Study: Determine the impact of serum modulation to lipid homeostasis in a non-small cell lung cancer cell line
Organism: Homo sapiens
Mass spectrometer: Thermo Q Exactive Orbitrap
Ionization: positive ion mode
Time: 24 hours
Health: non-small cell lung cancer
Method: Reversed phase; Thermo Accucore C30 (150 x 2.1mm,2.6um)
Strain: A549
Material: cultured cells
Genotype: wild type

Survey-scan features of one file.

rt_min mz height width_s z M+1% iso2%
18.00 544.457 1.2e5 6 - - -
18.01 694.555 9.2e5 8 1 47 91
18.01 682.289 8.1e5 5 1 28 -
18.01 698.569 6.2e5 8 1 59 60
18.01 801.640 6.1e5 11 - - -
18.01 720.364 5.2e5 5 1 36 -
18.01 379.237 4.8e5 27 - - -
18.01 271.168 3.0e5 26 - - -
18.01 232.075 2.1e5 27 - - -
18.01 419.315 1.6e5 8 - - -
18.01 299.200 1.6e5 15 - - -
18.01 765.522 1.6e5 3 - - -
18.01 972.248 1.6e5 9 - - -
18.01 267.171 1.5e5 11 - - -
18.02 763.623 6.3e5 10 1 30 -
18.02 848.269 2.1e5 7 1 71 -
18.02 250.085 1.9e5 38 - - -
18.02 658.525 1.7e5 7 - - -
18.02 509.474 1.6e5 7 - - -
18.02 1100.274 1.6e5 5 - - -
18.02 780.212 1.5e5 6 - - -
18.02 531.406 1.4e5 4 - - -
18.03 481.443 1.7e5 8 - - -
18.03 777.532 1.4e5 3 - - -
18.04 773.519 1.0e6 6 1 38 -
18.04 261.087 8.2e5 7 - - -
18.04 404.388 3.8e5 5 1 38 -
18.04 607.507 2.9e5 7 1 57 -
18.04 779.538 2.3e5 6 - - -
18.04 778.536 2.1e5 7 - - -
18.05 719.567 8.7e5 7 - - -
18.05 790.741 7.5e5 5 1 62 16
18.05 800.636 7.5e5 10 - - -
18.05 712.525 3.0e5 10 - - -
18.05 368.388 2.2e5 14 - - -
18.05 594.160 2.1e5 34 - - -
18.05 859.329 1.6e5 6 - - -
18.05 411.382 1.4e5 9 - - -
18.06 698.511 4.1e5 11 1 49 -
18.06 801.619 3.4e5 6 1 53 -
18.06 659.535 3.4e5 6 - - -
18.06 792.490 2.0e5 9 - - -
18.06 844.223 1.9e5 6 - - -
18.06 802.644 1.9e5 9 - - -
18.06 925.268 1.5e5 5 - - -
18.07 555.175 2.4e5 36 - - -
18.07 587.272 1.8e5 42 - - -
18.07 610.518 1.7e5 6 - - -
18.07 285.184 1.5e5 10 - - -
18.07 701.521 1.4e5 5 - - -
18.08 724.585 2.6e5 9 - - -
18.08 726.592 2.0e5 7 - - -
18.08 428.409 1.9e5 9 - - -
18.08 804.629 1.8e5 6 - - -
18.08 334.185 1.4e5 7 - - -
18.09 797.572 8.0e5 11 1 51 -
18.09 720.571 4.3e5 7 - - -
18.09 225.042 3.1e5 31 - - -
18.09 617.465 2.5e5 44 - - -
18.09 805.631 2.2e5 7 - - -
18.09 721.539 2.0e5 6 - - -
18.10 832.582 8.9e5 14 1 56 -
18.10 796.524 5.5e5 6 - - -
18.10 670.186 4.3e5 10 - - -
18.10 1339.779 4.2e5 6 1 77 -
18.10 722.578 2.9e5 6 - - -
18.10 322.077 1.8e5 39 - - -
18.11 821.613 4.6e5 10 - - -
18.11 267.171 1.7e5 2 - - -
18.11 888.441 1.4e5 8 - - -
18.12 738.541 5.9e5 13 - - -
18.12 782.617 5.5e5 18 - - -
18.12 725.515 2.6e5 5 - - -
18.12 574.254 2.5e5 12 - - -
18.12 800.537 2.0e5 11 - - -
18.12 794.566 1.0e6 11 - - -
18.12 495.265 6.4e5 8 1 37 -
18.12 736.542 4.3e5 7 1 51 -
18.12 745.583 2.4e5 6 - - -
18.12 791.551 2.3e5 9 - - -
18.12 251.046 1.9e5 3 - - -
18.13 982.615 7.9e5 7 1 56 -
18.13 1370.955 6.6e5 5 1 98 59
18.13 721.506 5.1e5 9 - - -
18.13 911.281 3.4e5 6 - - -
18.13 1348.884 3.4e5 3 - - -
18.13 744.580 3.1e5 6 - - -
18.13 726.462 2.8e5 7 - - -
18.13 671.188 2.3e5 8 - - -
18.13 1347.879 2.3e5 5 - - -
18.13 551.301 2.1e5 3 - - -
18.13 722.526 1.9e5 4 - - -
18.13 754.575 1.5e5 3 - - -
18.13 1326.905 1.5e5 3 - - -
18.14 783.620 8.0e5 19 - - -
18.14 821.576 4.9e5 7 1 26 -
18.14 646.581 4.2e5 6 - - -
18.14 650.643 2.4e5 9 - - -
18.14 731.491 2.1e5 8 - - -
18.14 372.100 1.8e5 23 - - -
18.14 707.490 1.3e5 5 - - -
18.15 701.409 8.3e5 7 1 45 -
18.15 700.585 7.2e5 11 - - -
18.15 773.562 6.4e5 3 - - -
18.15 1000.786 3.8e5 9 1 79 -
18.15 807.638 2.2e5 13 - - -
18.15 439.202 2.1e5 8 - - -
18.15 709.614 1.6e5 7 - - -
18.15 630.190 1.4e5 5 - - -
18.15 711.519 1.4e5 3 - - -
18.16 814.572 8.4e5 9 - - -
18.16 739.538 6.9e5 6 1 39 -
18.16 791.529 4.8e5 6 - - -
18.16 818.568 4.4e5 7 1 49 44
18.16 804.529 1.7e5 6 - - -
18.16 906.606 1.6e5 4 - - -
18.16 694.495 1.6e5 5 - - -
18.17 625.518 1.0e6 6 1 44 12
18.17 736.527 8.6e5 5 1 41 -
18.17 701.588 6.7e5 11 - - -
18.17 747.557 6.5e5 3 - - -
18.17 776.572 5.0e5 2 - - -
18.17 804.589 3.3e5 7 1 62 -
18.17 810.502 2.7e5 5 - - -
18.17 823.584 1.6e5 5 - - -
18.17 680.654 1.6e5 4 - - -
18.17 563.503 1.5e5 3 - - -
18.18 777.574 8.0e5 5 1 54 64
18.18 628.527 3.7e5 5 - - -
18.18 714.541 3.3e5 7 1 47 -
18.18 521.503 2.6e5 26 - - -
18.18 648.495 1.4e5 3 - - -
18.18 630.331 1.4e5 20 - - -
18.18 590.228 1.1e5 6 - - -
18.19 734.552 9.2e5 3 - - -
18.19 699.582 6.7e5 11 - - -
18.19 702.592 5.2e5 10 - - -
18.19 815.575 4.4e5 9 - - -
18.19 796.567 4.1e5 8 - - -
18.19 851.624 3.1e5 16 - - -
18.19 713.551 1.4e5 4 - - -
18.19 373.097 1.3e5 10 - - -
18.19 783.598 1.3e5 6 - - -
18.20 785.626 5.8e5 8 - - -
18.20 703.595 5.1e5 11 1 54 -
18.20 568.534 3.5e5 5 1 41 -
18.20 853.631 1.9e5 17 - - -
18.20 589.518 1.5e5 6 - - -
18.20 254.160 1.5e5 4 - - -
18.20 267.171 1.5e5 14 - - -
18.20 561.560 1.2e5 6 - - -
18.20 850.250 1.2e5 5 - - -
18.21 580.602 4.1e5 7 1 40 -
18.21 835.590 3.9e5 5 - - -
18.21 610.612 3.5e5 7 1 48 -
18.21 324.201 2.3e5 46 - - -
18.21 592.528 2.2e5 6 - - -
18.21 382.279 2.1e5 62 - - -
18.21 627.535 1.5e5 5 - - -
18.21 714.565 1.5e5 7 - - -
18.22 698.578 7.7e5 11 - - -
18.22 563.576 2.6e5 7 1 48 -
18.22 696.492 1.9e5 7 - - -
18.22 708.545 1.6e5 9 - - -
18.22 419.315 1.2e5 13 - - -
18.22 399.250 1.2e5 6 - - -
18.23 494.565 9.5e5 6 1 40 -
18.23 677.521 8.4e5 6 1 40 25
18.23 629.193 2.3e5 36 - - -
18.23 1157.009 2.2e5 5 1 70 -
18.23 685.548 1.7e5 6 - - -
18.24 891.300 5.9e5 6 1 32 -
18.24 886.630 2.7e5 10 - - -
18.24 889.640 2.5e5 11 - - -
18.24 683.540 2.1e5 6 - - -
18.25 781.614 1.0e6 18 - - -
18.25 480.156 3.1e5 43 - - -
18.25 874.274 2.7e5 4 - - -
18.25 891.647 2.0e5 25 - - -
18.25 281.050 1.6e5 11 - - -
18.25 371.326 1.3e5 10 - - -
18.25 533.492 1.2e5 6 - - -
18.26 361.273 4.4e5 7 - - -
18.26 826.652 4.1e5 10 - - -
18.26 762.483 3.3e5 7 1 52 -
18.26 388.341 2.4e5 34 - - -
18.26 771.500 2.1e5 7 - - -
18.26 613.518 1.7e5 5 - - -
18.26 315.195 1.2e5 6 - - -
18.27 364.260 6.0e5 6 - - -
18.27 827.655 4.3e5 9 1 41 27
18.27 364.283 2.9e5 6 - - -
18.27 487.291 2.8e5 7 - - -
18.27 463.129 1.9e5 32 - - -
18.27 890.643 1.8e5 14 - - -
18.27 888.637 1.8e5 9 - - -
18.27 338.180 1.5e5 32 - - -
18.27 779.527 1.4e5 3 - - -
18.27 556.441 1.2e5 3 - - -
18.28 484.281 4.8e5 7 1 26 -
